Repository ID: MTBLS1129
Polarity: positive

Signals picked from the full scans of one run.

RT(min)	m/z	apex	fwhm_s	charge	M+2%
2.87	861.987	3.8e3	3	-	-
2.87	749.001	3.4e3	3	3	-
2.87	749.179	3.3e3	4	-	-
2.87	616.139	3.3e3	3	-	-
2.87	236.073	3.2e3	4	-	-
2.87	862.188	2.8e3	3	-	-
2.88	457.761	7.1e3	2	-	-
2.88	416.228	5.7e3	3	-	-
2.88	609.678	5.3e3	3	3	-
2.88	393.199	5.3e3	3	2	-
2.88	636.330	4.2e3	3	2	-
2.88	436.665	4.0e3	2	2	-
2.88	520.805	3.8e3	3	1	-
2.88	393.452	3.7e3	2	-	-
2.88	301.075	3.0e3	36	-	-
2.88	636.081	2.7e3	2	2	-
2.89	648.300	7.2e3	2	-	-
2.89	457.515	6.4e3	2	2	-
2.89	648.499	6.2e3	2	-	-
2.89	648.097	4.6e3	2	1	-
2.89	271.916	4.2e3	17	-	-
2.89	809.869	3.3e3	3	1	-
2.89	241.999	3.0e3	5	-	-
2.89	468.429	2.9e3	2	-	-
2.89	435.760	7.0e3	2	2	-
2.89	810.370	5.4e3	2	-	-
2.89	648.699	4.7e3	2	-	-
2.89	810.121	4.5e3	3	2	-
2.89	585.283	3.6e3	2	2	-
2.89	499.596	2.7e3	3	3	-
2.89	468.228	2.7e3	2	-	-
2.90	482.265	6.4e3	2	2	-
2.90	475.325	4.3e3	2	-	-
2.90	725.375	4.2e3	3	3	-
2.90	257.975	1.0e4	3	-	-
2.90	707.375	9.8e3	3	-	-
2.90	565.900	7.3e3	3	-	-
2.90	565.502	6.8e3	2	-	-
2.90	346.506	4.6e3	3	3	-
2.90	566.103	4.5e3	2	-	-
2.90	573.494	4.0e3	3	-	-
2.90	573.089	3.1e3	3	-	-
2.91	706.625	1.5e4	3	2	-
2.91	239.966	1.2e4	43	-	-
2.91	565.704	9.9e3	2	-	-
2.91	716.364	7.0e3	2	2	-
2.91	573.292	4.7e3	3	-	-
2.91	519.252	4.3e3	3	2	-
2.91	941.826	4.2e3	3	3	-
2.91	503.305	3.9e3	2	-	-
2.91	503.891	3.7e3	3	-	-
2.91	236.070	3.0e3	2	-	-
2.91	504.090	2.7e3	3	-	-
2.91	525.287	1.7e4	2	1	-
2.91	716.111	3.8e3	3	2	-
2.91	241.995	3.1e3	5	-	-
2.91	245.914	2.7e3	6	-	-
2.92	89.506	3.2e3	125	-	-
2.92	629.608	2.7e3	3	-	-
2.92	231.910	6.3e3	2	-	-
2.92	494.274	5.2e3	2	2	-
2.93	257.979	1.0e4	12	-	-
2.93	329.855	3.9e3	2	3	-
2.93	249.918	2.7e3	17	-	-
2.93	471.259	4.1e3	2	-	-
2.93	236.073	3.2e3	4	-	-
2.94	564.316	5.3e3	2	2	-
2.94	604.312	4.1e3	2	3	-
2.94	471.009	3.5e3	3	2	-
2.94	705.389	3.2e3	2	2	-
2.94	194.153	6.5e3	35	-	-
2.94	475.229	4.4e3	2	-	-
2.94	186.035	3.6e3	139	-	-
2.94	505.263	2.9e3	3	-	-
2.95	474.972	4.4e3	3	2	-
2.95	419.720	4.1e3	2	2	-
2.95	520.736	2.7e3	2	2	-
2.95	520.483	2.5e3	3	2	-
2.95	239.969	1.1e4	3	-	-
2.95	709.842	4.4e3	3	2	-
2.95	282.903	4.2e3	3	-	-
2.95	632.966	3.6e3	2	3	-
2.95	648.332	2.9e3	2	3	-
2.95	599.841	2.8e3	3	-	-
2.95	600.333	2.7e3	2	-	-
2.96	503.765	1.3e4	2	2	-
2.96	173.929	3.1e3	93	-	-
2.96	522.739	2.7e3	2	-	-
2.96	666.867	8.9e3	2	2	-
2.96	457.563	2.5e3	2	3	-
2.97	575.807	4.5e3	2	2	-
2.97	245.917	3.2e3	4	-	-
2.97	569.312	1.0e4	2	1	-
2.97	609.319	4.0e3	2	-	-
2.97	384.208	3.7e3	2	3	-
2.97	760.898	2.5e3	2	1	-
2.98	244.216	5.7e3	3	-	-
2.98	609.116	4.2e3	2	-	-
2.98	574.807	3.7e3	2	-	-
2.98	761.644	2.8e3	2	-	-
2.98	276.126	4.3e3	2	-	-
2.98	236.999	3.7e3	4	-	-
2.99	628.082	1.6e4	2	2	-
2.99	652.687	1.2e4	2	3	-
2.99	837.104	9.6e3	2	3	-
2.99	628.833	9.0e3	2	-	-
2.99	637.820	7.9e3	2	2	-
2.99	782.799	5.3e3	3	-	-
2.99	782.594	4.3e3	3	-	-
2.99	850.086	4.2e3	2	-	-
2.99	459.480	3.8e3	3	-	-
2.99	256.954	3.6e3	21	-	-
2.99	510.257	3.4e3	2	-	-
2.99	844.770	3.2e3	2	-	-
2.99	850.423	3.1e3	2	-	-
2.99	510.658	3.0e3	2	-	-
2.99	612.301	2.9e3	2	-	-
2.99	978.241	2.6e3	3	-	-
2.99	977.990	2.6e3	2	-	-
2.99	782.395	2.5e3	3	-	-
3.00	637.568	6.1e3	2	2	-
3.00	575.304	4.5e3	3	3	-
3.00	510.460	4.1e3	2	-	-
3.00	783.000	3.8e3	3	-	-
3.00	459.230	4.1e3	3	2	-
3.01	183.184	4.3e3	3	-	-
3.01	572.271	3.9e3	3	2	-
3.01	220.023	3.3e3	27	-	-
3.01	381.851	3.0e3	3	3	-
3.01	245.914	2.7e3	5	-	-
3.01	583.332	6.5e3	3	-	-
3.01	583.077	5.1e3	3	2	-
3.02	188.920	1.2e4	1	-	-
3.02	318.878	1.2e4	2	-	-
3.02	231.907	9.4e3	64	-	-
3.02	88.021	6.7e3	2	-	-
3.02	280.096	5.8e3	2	-	-
3.02	216.950	4.5e3	102	-	-
3.02	229.143	4.5e3	2	-	-
3.02	100.111	4.3e3	1	-	-
3.02	200.940	3.8e3	2	-	-
3.02	361.867	2.7e3	4	-	-
3.02	539.958	1.3e4	3	3	-
3.02	596.798	8.5e3	2	2	-
3.02	809.430	4.2e3	3	-	-
3.02	236.073	3.3e3	11	-	-
3.02	552.608	3.0e3	3	3	-
3.02	608.712	2.7e3	2	-	-
3.02	608.997	2.5e3	3	-	-
3.03	955.390	7.0e3	3	2	-
3.03	709.999	3.9e3	4	3	-
3.03	507.772	2.8e3	3	2	-
3.03	851.789	2.7e3	4	-	-
3.03	543.797	6.0e3	3	2	-
3.03	613.334	5.8e3	2	-	-
3.03	649.915	5.0e3	3	3	-
3.03	852.197	3.0e3	3	-	-
3.03	974.364	2.7e3	3	2	-
3.03	753.886	2.7e3	2	-	-
3.03	508.025	2.5e3	3	-	-
3.04	608.385	1.7e4	2	1	-
3.04	594.824	1.5e4	2	2	-
3.04	236.995	3.2e3	2	-	-
3.04	627.795	2.8e3	2	-	-
3.04	605.815	2.8e3	3	2	-
3.04	809.699	2.7e3	4	3	-
3.04	608.857	2.7e3	3	-	-
3.04	409.533	4.0e3	2	3	-
3.04	611.823	3.5e3	2	-	-
3.04	694.316	3.3e3	4	-	-
3.04	694.457	3.2e3	4	-	-
3.05	694.603	3.5e3	4	-	-
3.05	145.006	2.8e3	3	-	-
3.05	971.633	2.8e3	3	1	-
3.05	809.865	4.6e3	3	3	-
3.05	971.838	3.4e3	3	-	-
3.06	694.744	3.0e3	3	-	-
3.06	972.234	2.8e3	3	-	-
3.06	972.032	3.1e3	4	-	-
3.06	719.379	2.8e3	3	3	-
3.07	540.040	7.6e3	3	-	-
3.07	539.791	7.2e3	3	-	-
3.07	733.748	2.8e3	2	-	-
3.07	733.945	2.7e3	3	-	-
3.08	741.144	4.3e3	2	-	-
3.08	741.337	4.0e3	3	-	-
3.08	740.935	3.5e3	3	-	-
3.08	741.535	2.7e3	3	-	-
3.08	154.004	3.4e3	100	-	-
3.09	257.975	1.0e4	4	-	-
3.09	530.998	5.3e3	2	2	-
3.09	530.748	3.9e3	2	2	-
3.09	652.411	9.9e3	2	1	-
3.09	436.254	7.9e3	3	2	-
3.09	409.862	4.4e3	3	3	-
3.09	605.686	3.1e3	2	-	-
3.09	245.917	2.6e3	3	-	-
3.10	595.314	1.2e4	2	2	-
3.10	756.851	4.5e3	3	2	-
3.10	657.371	3.3e3	2	-	-
3.10	241.995	2.9e3	5	-	-
3.10	605.885	2.9e3	2	-	-
3.10	614.287	2.6e3	2	2	-
3.10	165.046	4.7e3	75	-	-
3.10	757.101	4.2e3	3	2	-
3.10	256.951	3.6e3	3	-	-
3.10	326.068	3.3e3	3	-	-
3.10	756.597	2.8e3	2	1	-
3.11	218.974	3.4e3	10	-	-
3.11	640.312	5.1e3	3	2	-
3.11	641.608	4.4e3	2	3	-
3.12	785.069	3.4e3	3	3	-
3.12	666.826	3.2e3	3	-	-
3.12	640.058	3.0e3	3	2	-
3.12	241.999	3.0e3	12	-	-
3.12	762.082	2.8e3	3	-	-
3.12	441.203	2.6e3	2	-	-
3.12	761.943	2.5e3	3	-	-
3.13	675.351	4.4e3	3	2	-
3.13	470.760	4.0e3	3	2	-
3.13	236.995	3.2e3	3	-	-
3.13	245.914	3.1e3	16	-	-
3.13	666.696	3.0e3	3	-	-
3.13	145.005	2.8e3	2	-	-
3.13	675.096	2.8e3	3	2	-
3.13	761.799	2.6e3	3	-	-
3.14	273.166	2.1e4	4	1	-
3.14	696.438	5.6e3	2	1	-
3.15	561.306	5.2e3	2	-	-
3.15	271.920	3.1e3	3	-	-
3.15	713.424	5.8e3	3	-	-
3.15	236.999	3.5e3	2	-	-
3.15	717.345	3.0e3	2	2	-
3.16	471.921	1.2e4	3	2	-
3.16	229.139	1.2e4	5	-	-
3.16	641.541	8.6e3	3	3	-
3.16	217.107	7.7e3	4	-	-
3.16	260.185	7.2e3	3	-	-
3.16	621.562	4.3e3	3	3	-
3.16	926.861	4.0e3	3	2	-
3.16	954.316	4.0e3	3	2	-
3.16	481.407	3.4e3	2	2	-
3.16	472.671	3.2e3	3	-	-
3.16	610.916	1.5e4	3	3	-
3.16	472.174	1.2e4	3	-	-
3.16	942.831	1.1e4	3	2	-
3.16	603.593	1.0e4	3	3	-
3.16	934.845	9.4e3	3	2	-
3.16	623.566	9.1e3	3	3	-
3.16	636.216	4.6e3	3	3	-
3.16	621.569	4.5e3	2	3	-
3.16	905.193	4.5e3	2	2	-
3.16	953.822	4.4e3	2	2	-
3.16	896.375	4.2e3	2	2	-
3.16	961.809	4.0e3	2	2	-
3.16	467.926	3.9e3	3	2	-
3.16	173.079	3.7e3	4	-	-
3.16	634.215	3.6e3	3	3	-
3.16	931.843	3.2e3	3	2	-
3.16	819.359	3.2e3	2	2	-
3.16	468.176	3.1e3	3	-	-
3.16	654.191	3.0e3	2	3	-
3.16	894.344	2.9e3	3	-	-
3.17	258.130	3.2e3	20	-	-
3.18	301.069	3.0e3	4	-	-
3.18	277.069	2.7e3	3	-	-
3.19	241.105	4.1e3	2	-	-
3.19	699.027	3.1e3	2	3	-
3.19	242.002	3.0e3	2	-	-
3.19	740.464	3.9e3	2	1	-
3.19	145.001	3.1e3	4	-	-
3.20	257.979	9.7e3	17	-	-
3.21	735.069	1.6e4	3	3	-
3.21	257.975	9.5e3	5	-	-
3.21	282.907	4.5e3	3	-	-
3.21	188.069	3.5e3	4	-	-
3.22	272.936	1.2e4	4	-	-
3.22	670.657	3.9e3	3	3	-
3.22	503.246	3.8e3	2	2	-
3.22	503.498	3.8e3	3	-	-
3.22	548.787	2.7e3	2	2	-
3.22	167.549	3.7e3	49	-	-
3.23	565.803	1.2e4	2	2	-
3.23	561.291	4.3e3	2	-	-
3.23	271.916	2.9e3	2	-	-
3.23	390.188	2.8e3	2	3	-
3.24	829.438	4.0e3	2	2	-
3.24	875.225	2.9e3	3	-	-
3.24	784.483	2.8e3	3	-	-
3.24	874.228	2.7e3	3	-	-
3.24	874.623	7.6e3	3	-	-
3.24	874.827	7.4e3	3	-	-
3.24	874.426	6.9e3	3	-	-
3.24	875.026	4.9e3	3	-	-
3.24	560.969	3.5e3	2	-	-
3.25	265.223	6.4e3	3	-	-
3.25	772.405	5.0e3	3	1	-
3.25	772.395	4.6e3	3	1	-
3.25	405.675	4.1e3	3	2	-
3.25	258.130	3.0e3	9	-	-
3.25	241.999	2.7e3	4	-	-
3.26	450.039	1.5e4	3	1	10
3.26	472.024	6.1e3	3	-	-
3.26	411.003	4.3e3	3	-	-
3.26	446.013	2.5e3	3	-	-
3.26	464.024	2.5e3	3	-	-
3.26	215.049	1.6e4	3	-	-
3.26	472.018	6.7e3	3	-	-
3.26	367.041	5.6e3	3	1	-
3.26	580.310	3.3e3	2	2	-
3.26	445.086	3.3e3	2	-	-
3.27	900.835	4.7e3	3	-	-
3.27	901.031	3.4e3	3	-	-
3.27	259.203	1.3e4	3	1	-
3.27	932.051	7.7e3	3	-	-
3.27	932.250	6.9e3	2	-	-
3.27	932.450	5.2e3	3	-	-
3.28	931.847	5.2e3	3	-	-
3.28	165.046	4.6e3	56	-	-
3.28	236.999	3.4e3	2	-	-
3.28	932.648	3.2e3	2	-	-
3.28	666.344	2.8e3	3	2	-
3.28	406.050	2.6e3	3	-	-
3.28	591.525	6.6e3	3	-	-
3.28	271.916	2.8e3	2	-	-
3.29	203.063	9.8e3	4	-	-
3.29	739.155	7.2e3	3	2	-
3.29	591.726	5.2e3	3	-	-
3.29	738.903	4.4e3	3	2	-
3.29	591.326	3.8e3	3	-	-
3.29	591.927	3.3e3	3	-	-
3.29	881.945	2.8e3	3	2	-
3.30	299.109	1.5e4	3	1	-
3.30	282.907	4.5e3	4	-	-
3.30	315.076	3.9e3	3	-	-
3.30	145.002	3.2e3	19	-	-
3.30	236.073	2.8e3	9	-	-
3.32	736.383	5.0e3	3	2	-
3.32	642.317	2.9e3	3	-	-
3.32	778.124	2.8e3	3	2	-
3.32	778.369	2.7e3	3	-	-
3.32	285.131	3.9e3	2	-	-
3.32	851.829	3.5e3	2	2	-
3.32	298.045	3.2e3	4	-	-
3.32	341.131	2.7e3	2	-	-
3.33	840.834	9.8e3	3	2	-
3.33	859.811	7.3e3	2	2	-
3.33	369.145	4.4e3	3	-	-
3.33	247.083	2.8e3	3	-	-
3.33	185.115	1.2e4	2	-	-
3.33	952.635	9.8e3	5	-	-
3.33	757.713	8.5e3	2	3	-
3.33	987.725	3.1e3	2	-	-
3.33	987.476	3.0e3	2	2	-
3.33	218.974	3.0e3	8	-	-
3.34	659.828	9.4e3	4	-	-
3.34	840.841	8.7e3	3	2	-
3.34	952.857	6.7e3	4	-	-
3.34	952.963	4.9e3	4	-	-
3.34	578.275	2.7e3	3	2	-
3.34	241.995	2.6e3	8	-	-
3.34	779.521	2.0e4	4	-	-
3.34	779.705	1.8e4	3	-	-
3.34	714.732	1.7e4	4	-	-
3.34	952.521	1.0e4	4	-	-
3.34	779.884	1.0e4	3	-	-
3.34	952.409	8.5e3	4	3	-
3.34	857.773	7.4e3	4	-	-
3.34	659.985	5.4e3	4	-	-
3.34	952.975	4.4e3	5	-	-
3.34	240.972	2.7e3	4	-	-
3.35	714.896	1.2e4	5	-	-
3.35	846.071	3.0e3	4	-	-
3.36	240.150	1.7e4	3	-	-
3.36	769.247	4.1e3	4	-	-
3.36	203.033	3.4e3	4	-	-
3.36	678.849	4.4e3	2	2	-
3.36	236.999	3.6e3	9	-	-
3.37	257.135	4.4e3	4	-	-
3.37	628.600	2.8e3	3	3	-
3.37	481.188	2.7e3	2	-	-
3.37	703.265	2.7e3	2	3	-
3.37	481.440	2.6e3	3	-	-
3.38	942.391	1.5e4	3	2	-
3.38	641.249	7.1e3	3	3	-
3.38	245.917	2.9e3	3	-	-
3.38	961.368	2.6e3	2	2	-
3.38	999.065	5.2e3	6	-	-
3.39	940.186	8.4e3	3	-	-
3.39	940.411	3.0e3	2	-	-
3.39	298.040	3.0e3	2	-	-
3.39	999.259	2.8e3	4	-	-
3.39	940.060	1.3e4	6	-	-
3.39	998.942	9.4e3	5	-	-
3.39	940.295	5.4e3	3	-	-
3.39	341.133	3.1e3	4	-	-
3.40	887.781	6.1e3	5	-	-
3.40	236.073	2.7e3	2	-	-
3.41	887.893	6.1e3	2	-	-
3.41	249.918	2.5e3	4	-	-
